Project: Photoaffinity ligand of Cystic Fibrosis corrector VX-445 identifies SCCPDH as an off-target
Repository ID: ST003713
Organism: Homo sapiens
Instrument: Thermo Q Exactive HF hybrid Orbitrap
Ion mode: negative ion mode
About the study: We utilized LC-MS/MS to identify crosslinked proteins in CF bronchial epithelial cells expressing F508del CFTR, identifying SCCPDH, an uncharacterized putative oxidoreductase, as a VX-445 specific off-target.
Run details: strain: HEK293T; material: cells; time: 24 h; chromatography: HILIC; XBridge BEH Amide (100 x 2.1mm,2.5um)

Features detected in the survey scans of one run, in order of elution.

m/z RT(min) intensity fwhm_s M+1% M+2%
176.935 9.64 8.2e4 26 - -
289.033 9.66 1.6e5 10 - -
387.011 9.66 2.9e4 12 - -
434.865 9.69 2.9e4 31 - -
134.864 9.69 2.8e4 8 - -
174.956 9.73 2.0e5 22 - -
116.928 9.73 1.9e5 6 - -
343.091 9.77 5.0e4 7 - -
394.059 9.77 2.5e4 7 - -
134.047 9.77 1.3e5 12 6 -
342.088 9.78 2.5e5 8 - -
112.985 9.80 2.2e5 26 - -
116.928 9.81 2.2e5 6 - -
259.023 9.86 2.1e5 10 7 2
174.956 9.86 2.1e5 6 - -
382.551 9.86 3.0e4 8 30 -
116.928 9.88 2.0e5 3 - -
275.125 9.89 1.8e5 6 11 -
373.102 9.89 3.5e4 6 16 -
112.985 9.90 2.1e5 4 - -
191.019 9.92 2.2e5 9 - -
89.024 9.93 2.4e5 2 - -
191.019 9.93 2.5e5 1 - -
261.109 9.93 9.1e4 5 - -
449.153 9.93 4.4e4 5 - -
354.061 9.94 1.1e5 5 11 -
100.933 9.95 8.8e4 5 - -
90.010 9.95 6.3e4 101 - -
116.928 9.96 1.7e5 3 - -
730.091 9.96 5.0e4 6 - -
782.063 9.96 4.0e4 6 27 -
858.058 9.96 3.2e4 6 - -
760.081 9.97 2.3e5 6 23 7
541.058 9.97 4.5e4 5 - -
711.594 9.97 2.4e4 4 53 -
993.660 9.97 2.4e4 4 73 -
377.114 9.98 2.5e5 7 13 -
112.937 9.98 1.2e5 4 - -
711.092 9.98 4.1e4 4 31 -
662.605 9.98 3.8e4 4 - -
475.091 9.98 2.9e4 7 19 -
73.569 9.98 6.3e4 6 - -
664.109 9.99 9.0e4 6 15 -
116.928 10.00 1.6e5 2 - -
100.933 10.00 9.7e4 11 - -
111.008 10.00 2.7e4 1 - -
290.968 10.01 2.7e4 5 - -
235.003 10.02 2.3e4 25 - -
133.014 10.02 1.8e5 5 - -
884.172 10.02 8.2e4 4 31 -
195.051 10.03 1.4e5 14 - -
223.064 10.03 2.9e4 5 - -
319.043 10.03 7.2e4 6 - -
133.014 10.04 1.9e5 10 - -
134.027 10.04 4.0e4 6 - -
320.986 10.05 2.3e4 7 - -
243.042 10.05 8.7e4 7 8 -
443.128 10.05 3.4e4 4 17 -
222.060 10.05 2.8e4 4 - -
158.978 10.05 8.1e4 8 - -
174.956 10.06 2.2e5 8 - -
481.090 10.06 3.2e4 5 - -
111.008 10.06 2.9e4 7 - -
465.110 10.06 2.4e4 5 - -
112.985 10.07 2.0e5 3 - -
341.019 10.07 5.4e4 7 - -
357.000 10.08 6.9e4 7 - -
438.996 10.08 2.8e4 7 - -
116.025 10.09 2.6e4 225 - -
158.978 10.09 8.5e4 2 - -
91.030 10.11 3.1e4 76 - -
158.978 10.15 8.7e4 3 - -
116.928 10.16 2.1e5 10 - -
174.956 10.17 2.5e5 5 - -
112.985 10.17 2.1e5 9 - -
158.978 10.19 9.1e4 2 - -
164.956 10.20 3.8e4 14 - -
314.906 10.20 3.7e4 13 - -
533.106 10.21 4.6e4 6 - -
216.928 10.21 5.0e4 12 - -
174.956 10.22 2.5e5 2 - -
191.019 10.23 1.8e5 2 - -
132.867 10.23 3.7e4 13 - -
338.067 10.23 3.4e4 5 13 -
412.883 10.23 2.4e4 12 - -
191.019 10.25 1.7e5 2 - -
112.985 10.27 2.0e5 15 - -
195.051 10.27 7.9e4 4 - -
559.069 10.27 2.4e4 5 - -
121.040 10.28 3.0e4 104 - -
174.956 10.28 2.5e5 4 - -
191.019 10.28 1.8e5 2 - -
134.047 10.28 7.2e4 22 - -
558.065 10.30 1.7e5 6 - -
160.976 10.31 1.6e5 1 - -
132.980 10.32 4.4e4 1 - -
164.944 10.33 6.0e4 2 - -
116.928 10.34 2.0e5 2 - -
100.933 10.34 1.4e5 2 - -
132.980 10.34 9.0e4 1 - -
175.968 10.34 3.7e4 8 - -
392.906 10.34 2.8e4 6 - -
116.928 10.35 2.3e5 4 - -
235.926 10.35 9.0e4 12 - -
289.949 10.35 8.3e4 3 29 -
226.966 10.35 4.4e4 8 - -
99.926 10.35 3.8e4 11 - -
207.931 10.35 2.4e4 4 - -
500.920 10.36 7.4e4 4 - -
262.930 10.36 6.2e4 4 21 45
278.925 10.36 5.7e4 9 27 34
501.921 10.36 4.0e4 4 - -
210.950 10.37 1.2e5 11 - -
304.909 10.37 3.5e4 6 - -
131.984 10.37 1.2e5 4 12 -
102.988 10.37 6.8e4 9 - -
288.937 10.37 5.1e4 9 - -
148.949 10.37 5.1e4 5 - -
502.917 10.37 3.3e4 4 - -
386.940 10.37 2.3e5 7 42 46
192.939 10.37 3.8e4 10 - -
164.934 10.38 2.5e5 1 15 8
173.926 10.38 8.1e4 10 - -
276.954 10.38 4.2e4 6 - -
120.954 10.38 3.5e4 9 - -
129.936 10.38 4.3e4 8 - -
742.802 10.38 2.6e4 4 - -
78.959 10.39 2.1e5 3 - -
404.997 10.39 2.5e4 4 - -
244.964 10.39 2.5e4 6 - -
132.980 10.39 1.3e5 8 - -
164.944 10.39 9.9e4 8 19 20
676.048 10.39 5.1e4 5 - -
279.916 10.40 3.6e4 4 - -
100.933 10.40 1.4e5 2 - -
617.060 10.40 1.1e5 4 - -
165.935 10.40 5.7e4 1 - -
370.508 10.40 5.3e4 5 43 -
336.521 10.41 1.5e5 4 31 -
275.957 10.41 5.8e4 6 - -
393.512 10.41 4.8e4 4 49 -
404.496 10.41 3.7e4 6 - -
194.927 10.41 3.4e4 2 - -
160.982 10.41 1.5e5 7 - -
136.939 10.41 7.9e4 4 - -
86.994 10.41 6.3e4 7 - -
392.896 10.41 4.0e4 5 - -
666.045 10.41 2.4e4 3 59 -
278.915 10.41 1.4e5 4 - -
617.561 10.41 5.6e4 4 52 -
788.032 10.41 4.9e4 6 - -
97.959 10.41 3.9e4 5 - -
120.944 10.41 3.4e4 2 - -
210.940 10.42 1.5e5 5 12 13
280.913 10.42 4.8e4 4 - -
148.949 10.42 4.0e4 4 - -
262.912 10.42 2.6e4 5 - -
89.024 10.42 2.6e5 3 - -
396.489 10.42 3.4e4 4 61 -
115.991 10.42 2.3e4 2 - -
262.902 10.43 3.4e4 4 - -
362.507 10.43 2.3e4 4 - -
704.043 10.43 2.9e4 4 - -
106.040 10.44 9.2e4 1 - -
194.927 10.44 4.5e4 3 - -
726.013 10.44 2.4e4 5 34 -
89.024 10.44 2.4e5 2 - -
101.933 10.45 2.3e4 5 - -
158.983 10.45 3.9e4 4 - -
115.920 10.45 5.8e4 10 - -
100.933 10.46 2.0e5 6 - -
144.923 10.46 6.0e4 7 - -
90.010 10.46 6.0e4 9 - -
117.928 10.46 3.3e4 25 - -
164.934 10.46 2.6e5 2 - -
89.024 10.46 2.4e5 2 - -
349.054 10.46 2.9e4 7 - -
164.945 10.47 6.2e4 2 - -
158.982 10.47 4.4e4 3 - -
89.024 10.48 2.3e5 3 - -
116.928 10.49 2.5e5 1 - -
144.923 10.49 4.4e4 4 - -
114.988 10.50 1.8e5 1 - -
248.078 10.51 3.1e4 16 14 -
202.072 10.51 2.4e4 16 - -
116.928 10.54 2.0e5 2 - -
112.985 10.54 1.7e5 4 - -
107.025 10.54 4.1e4 3 - -
174.956 10.55 2.4e5 4 - -
134.047 10.55 5.6e4 4 - -
174.956 10.56 2.3e5 1 - -
116.928 10.57 2.2e5 2 - -
78.959 10.57 2.3e5 6 - -
159.979 10.57 1.1e5 4 - -
259.023 10.58 2.0e5 7 - -
91.030 10.59 2.6e4 3 - -
106.041 10.60 5.8e4 7 - -
112.985 10.60 1.7e5 2 - -
232.932 10.60 2.6e4 13 - -
89.024 10.62 2.2e5 3 - -
